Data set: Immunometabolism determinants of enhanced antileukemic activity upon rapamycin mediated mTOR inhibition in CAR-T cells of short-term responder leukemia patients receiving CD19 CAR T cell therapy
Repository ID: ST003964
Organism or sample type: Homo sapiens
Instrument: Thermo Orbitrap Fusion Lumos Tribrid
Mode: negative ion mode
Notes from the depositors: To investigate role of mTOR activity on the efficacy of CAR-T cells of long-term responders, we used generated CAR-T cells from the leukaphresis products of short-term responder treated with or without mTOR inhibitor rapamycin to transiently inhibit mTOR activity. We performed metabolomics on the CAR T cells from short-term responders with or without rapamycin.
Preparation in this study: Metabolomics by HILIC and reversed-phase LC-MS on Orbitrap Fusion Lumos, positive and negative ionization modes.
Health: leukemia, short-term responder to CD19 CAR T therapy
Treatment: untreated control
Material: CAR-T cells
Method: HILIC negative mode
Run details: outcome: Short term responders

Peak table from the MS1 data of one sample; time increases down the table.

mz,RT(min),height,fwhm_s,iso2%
168.078,15.29,4.9e4,5,-
170.057,15.29,4.9e4,3,-
112.052,15.29,4.9e4,4,-
163.051,15.29,4.8e4,4,-
96.033,15.29,4.8e4,4,-
96.046,15.29,4.7e4,5,-
157.062,15.29,4.7e4,4,-
232.084,15.29,4.7e4,5,-
96.020,15.29,4.5e4,4,-
153.067,15.29,4.4e4,5,-
145.052,15.30,4.3e5,5,10
205.073,15.30,1.4e5,5,-
249.978,15.30,1.3e5,7,-
144.057,15.30,1.2e5,5,-
411.007,15.30,9.7e4,12,-
216.089,15.30,6.8e4,5,-
243.006,15.30,5.9e4,18,-
172.063,15.30,5.8e4,5,-
278.987,15.30,5.7e4,14,-
198.078,15.30,5.4e4,5,-
164.083,15.30,5.1e4,5,-
199.062,15.30,4.9e4,4,-
172.052,15.30,4.8e4,5,-
228.089,15.30,4.5e4,5,-
162.067,15.31,2.0e5,5,11
189.078,15.31,1.4e5,5,-
96.057,15.31,8.3e4,5,-
214.073,15.31,6.3e4,5,-
328.984,15.31,4.8e4,14,-
314.906,15.31,4.8e4,15,-
293.003,15.31,4.5e4,18,-
107.036,15.32,5.0e5,5,-
132.057,15.32,4.5e5,5,-
157.052,15.32,2.0e5,5,-
133.052,15.32,1.8e5,5,-
171.067,15.32,1.6e5,5,-
159.068,15.32,1.5e5,5,-
194.947,15.32,1.3e5,13,-
106.044,15.32,1.0e5,4,-
106.045,15.32,7.8e4,5,-
146.072,15.32,7.7e4,5,-
142.041,15.32,7.3e4,5,-
173.083,15.32,7.2e4,5,-
134.072,15.32,7.0e4,5,-
186.078,15.32,6.8e4,5,-
165.078,15.32,6.4e4,5,-
151.063,15.32,5.1e4,5,-
184.063,15.32,4.8e4,5,-
103.015,15.32,4.8e4,5,-
176.936,15.33,7.4e4,14,-
111.009,15.34,9.8e4,13,-
198.918,15.34,6.3e4,12,-
